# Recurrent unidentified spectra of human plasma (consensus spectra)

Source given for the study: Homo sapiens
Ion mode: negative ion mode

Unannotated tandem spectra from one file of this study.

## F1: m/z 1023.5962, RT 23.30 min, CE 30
<masses>96.9606 196.0384 255.2334 329.2489 330.2523 448.3069 449.3103 528.2637 529.2669</masses>
<heights>12 3 3 12 10 95 7 100 8</heights>

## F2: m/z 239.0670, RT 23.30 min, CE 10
<masses>238.0776 238.5792 239.0671 239.2010</masses>
<heights>4 1 100 1</heights>

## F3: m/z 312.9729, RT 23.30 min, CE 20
<masses>118.9926 268.9828 269.9863</masses>
<heights>16 100 4</heights>

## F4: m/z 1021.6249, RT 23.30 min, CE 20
<masses>196.0381 255.2331 321.1472 329.2485 330.2522 452.2783 526.2487 526.2930 527.2958</masses>
<heights>3 3 3 32 3 5 4 100 15</heights>

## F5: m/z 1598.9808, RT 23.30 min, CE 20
<masses>112.9854 255.2328 480.3091 481.3119 540.3302</masses>
<heights>100 2 24 4 5</heights>

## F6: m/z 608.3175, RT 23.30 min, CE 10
<masses>112.9852 608.3158</masses>
<heights>100 7</heights>

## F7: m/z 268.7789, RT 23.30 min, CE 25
<masses>79.9574 89.0243 118.9925 126.9049 189.0555 189.0918 200.8807 224.2097 225.1859 251.2012 268.7787</masses>
<heights>2 1 4 44 6 2 2 1 2 2 100</heights>

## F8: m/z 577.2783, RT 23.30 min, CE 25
<masses>121.0292 127.1125 134.0370 233.1545 277.1443 278.1477 281.2462 429.2618 430.2653</masses>
<heights>3 3 7 5 100 12 6 21 4</heights>

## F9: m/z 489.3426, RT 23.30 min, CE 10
<masses>488.3085 489.1028 489.3423</masses>
<heights>1 1 100</heights>

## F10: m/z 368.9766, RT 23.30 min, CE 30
<masses>96.9600 118.9924 168.9892 169.9925 218.9860 368.9763</masses>
<heights>3 24 100 2 11 22</heights>

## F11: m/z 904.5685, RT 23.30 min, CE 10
<masses>409.2353 410.2390 904.5675</masses>
<heights>100 8 10</heights>

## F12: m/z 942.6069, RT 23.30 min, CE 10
<masses>403.2861 447.2756 448.2790 480.3098 942.6064</masses>
<heights>5 100 14 7 12</heights>

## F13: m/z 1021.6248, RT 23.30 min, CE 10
<masses>452.2779 526.2931 527.2959 1021.6248</masses>
<heights>5 100 15 2</heights>

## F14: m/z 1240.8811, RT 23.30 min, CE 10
<masses>174.9558 248.9604 480.3091 481.3129 540.3300 541.3333 685.5284 686.5316 745.5490 746.5562</masses>
<heights>4 3 11 4 48 6 21 3 100 23</heights>

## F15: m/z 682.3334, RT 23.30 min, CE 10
<masses>112.9845 174.9550 682.3329</masses>
<heights>100 3 2</heights>

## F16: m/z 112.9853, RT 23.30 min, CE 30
<masses>68.9955</masses>
<heights>100</heights>

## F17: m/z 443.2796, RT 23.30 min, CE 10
<masses>443.2792</masses>
<heights>100</heights>

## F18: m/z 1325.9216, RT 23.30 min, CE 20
<masses>255.2328 279.2327 283.2642 480.3090 481.3124 540.3300 770.5684 771.5720</masses>
<heights>15 14 4 100 15 9 15 4</heights>

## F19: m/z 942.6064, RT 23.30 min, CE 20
<masses>255.2332 403.2854 404.2890 447.2752 448.2787 480.3092</masses>
<heights>3 100 14 54 10 6</heights>

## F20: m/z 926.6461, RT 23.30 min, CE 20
<masses>112.9859 255.2332 431.3165 432.3199 480.3093 481.3128</masses>
<heights>19 17 27 4 100 14</heights>

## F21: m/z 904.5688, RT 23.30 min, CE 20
<masses>152.9956 409.2356 410.2391</masses>
<heights>14 100 8</heights>

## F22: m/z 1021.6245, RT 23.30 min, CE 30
<masses>78.9589 196.0378 214.0485 255.2328 285.2586 329.2483 330.2518 526.2471 526.2927</masses>
<heights>3 17 5 7 13 100 11 3 16</heights>

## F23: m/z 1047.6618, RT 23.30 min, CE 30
<masses>224.0701 242.0802 255.2335 256.2368 267.2335 268.2370 305.2483 329.2491 480.3094 481.3131 491.3332 492.3089 493.3116</masses>
<heights>6 4 100 15 57 4 5 2 20 4 4 31 4</heights>

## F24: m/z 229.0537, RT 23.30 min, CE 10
<masses>149.0968 229.0536</masses>
<heights>2 100</heights>

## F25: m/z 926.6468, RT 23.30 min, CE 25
<masses>112.9859 242.0797 255.2331 256.2366 431.1385 431.3164 432.3200 480.3093 481.3125</masses>
<heights>14 2 87 8 4 74 12 100 14</heights>

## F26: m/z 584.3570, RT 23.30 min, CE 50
<masses>59.0137 61.9882 71.0136 75.0087 78.9591 79.9573 83.0500 85.0294 89.0245 90.0276 96.9601 98.9558 99.9254 113.0239 125.0967 152.9958 154.8954 213.1028 241.0115 241.1340 255.2329 269.2484 371.1897 406.2631 407.2672 408.2599 464.2832 465.2866</masses>
<heights>4 3 2 4 17 3 3 5 100 2 39 3 3 3 2 6 11 3 4 2 28 4 3 5 11 9 9 2</heights>

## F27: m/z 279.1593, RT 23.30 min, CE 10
<masses>237.2217 279.1594</masses>
<heights>1 100</heights>

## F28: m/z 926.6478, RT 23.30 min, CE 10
<masses>112.9862 431.3160 480.3094 481.3130 926.6479</masses>
<heights>12 3 100 13 35</heights>

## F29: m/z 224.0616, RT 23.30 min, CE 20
<masses>96.9600 224.0616</masses>
<heights>12 100</heights>

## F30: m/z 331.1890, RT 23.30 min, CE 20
<masses>112.9853 217.1214 287.2015 331.1889</masses>
<heights>1 1 1 100</heights>

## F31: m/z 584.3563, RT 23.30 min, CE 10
<masses>89.0243 480.3087 481.3119 584.3558</masses>
<heights>34 19 3 100</heights>

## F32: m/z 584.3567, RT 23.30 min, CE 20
<masses>89.0244 255.2329 480.3090 481.3124 584.3568</masses>
<heights>100 6 19 3 2</heights>

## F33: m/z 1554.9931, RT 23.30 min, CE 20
<masses>255.2328 279.2322 480.3090 481.3127 504.3090 505.3122 540.3298 541.3339 564.3293</masses>
<heights>15 3 100 13 45 5 20 2 7</heights>

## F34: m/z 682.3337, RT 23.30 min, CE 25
<masses>101.0233 112.9844 174.9550 337.0015 417.0108</masses>
<heights>4 100 5 3 3</heights>

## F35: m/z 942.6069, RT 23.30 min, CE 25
<masses>252.1375 255.2337 385.2747 403.2855 404.2891 447.2754</masses>
<heights>6 5 2 100 16 11</heights>

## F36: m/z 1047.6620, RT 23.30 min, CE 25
<masses>224.0693 242.0801 255.2335 256.2369 267.2335 268.2368 305.2491 329.2494 480.3094 481.3125 491.3325 492.3093 493.3132</masses>
<heights>4 4 91 9 39 3 5 2 90 14 3 100 15</heights>

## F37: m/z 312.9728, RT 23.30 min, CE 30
<masses>75.0090 118.9928 157.0870 171.1028 268.9830 269.2484 294.2166 295.2283</masses>
<heights>5 100 3 5 25 3 5 12</heights>

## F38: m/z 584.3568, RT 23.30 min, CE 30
<masses>61.9883 78.9591 89.0246 96.9604 113.0242 152.9956 232.0591 233.0671 255.2331 285.1250 286.1273 303.2332 371.1894 406.2613 407.2675 408.2624 480.3088</masses>
<heights>3 2 100 8 2 3 2 4 24 7 4 3 2 3 7 5 3</heights>

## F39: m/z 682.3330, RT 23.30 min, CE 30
<masses>78.9579 101.0235 112.9847 116.9272 152.9945 174.9551 236.9472 241.0108 255.2321 329.2476 371.0048 417.0107</masses>
<heights>4 9 100 3 4 7 2 4 4 4 2 4</heights>

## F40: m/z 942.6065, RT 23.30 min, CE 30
<masses>252.1376 255.2339 341.2857 359.2962 385.2755 403.2858 404.2894 447.2751</masses>
<heights>14 7 3 9 9 100 16 3</heights>

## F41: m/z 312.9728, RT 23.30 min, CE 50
<masses>57.0346 59.0139 68.9960 75.0088 83.0502 96.9603 118.9927 127.1128 171.1027 183.0123 184.0149 185.0075 294.2154</masses>
<heights>4 4 8 3 3 21 100 2 3 9 6 4 3</heights>

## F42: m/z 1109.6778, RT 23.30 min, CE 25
<masses>152.9963 224.0701 242.0803 255.2334 256.2367 285.2592 329.2489 330.2522 480.3094 481.3128 554.3249 555.3282</masses>
<heights>2 7 5 100 7 3 69 8 96 12 81 11</heights>

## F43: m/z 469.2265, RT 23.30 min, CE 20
<masses>96.9602 469.2262</masses>
<heights>1 100</heights>

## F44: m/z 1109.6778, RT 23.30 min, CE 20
<masses>116.9286 255.2331 329.2487 480.3092 481.3124 540.3301 554.3246 555.3277 614.3453</masses>
<heights>2 22 10 100 11 11 75 11 4</heights>

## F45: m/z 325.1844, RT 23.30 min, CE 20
<masses>324.2262 325.1840 325.2380</masses>
<heights>1 100 1</heights>

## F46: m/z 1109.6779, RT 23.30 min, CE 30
<masses>152.9962 224.0699 242.0801 255.2332 256.2366 285.2589 329.2487 330.2521 480.3094 554.3246 555.3277</masses>
<heights>3 10 5 100 8 4 71 8 17 18 2</heights>

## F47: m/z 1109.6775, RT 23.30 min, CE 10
<masses>480.3089 540.3298 541.3333 554.3246 614.3453 615.3484</masses>
<heights>15 100 13 11 60 10</heights>

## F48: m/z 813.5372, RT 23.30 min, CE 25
<masses>112.9858 279.2331 303.2330 305.2488</masses>
<heights>100 6 4 2</heights>

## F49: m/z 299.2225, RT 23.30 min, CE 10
<masses>298.2102 298.2467 299.0254 299.1854 299.2224 299.2578</masses>
<heights>2 2 2 1 100 4</heights>

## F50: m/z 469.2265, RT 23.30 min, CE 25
<masses>96.9604 425.2675 469.2261</masses>
<heights>3 1 100</heights>

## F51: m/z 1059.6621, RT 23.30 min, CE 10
<masses>480.3092 504.3089 540.3300 541.3334 564.3300 565.3335</masses>
<heights>15 11 100 14 74 12</heights>
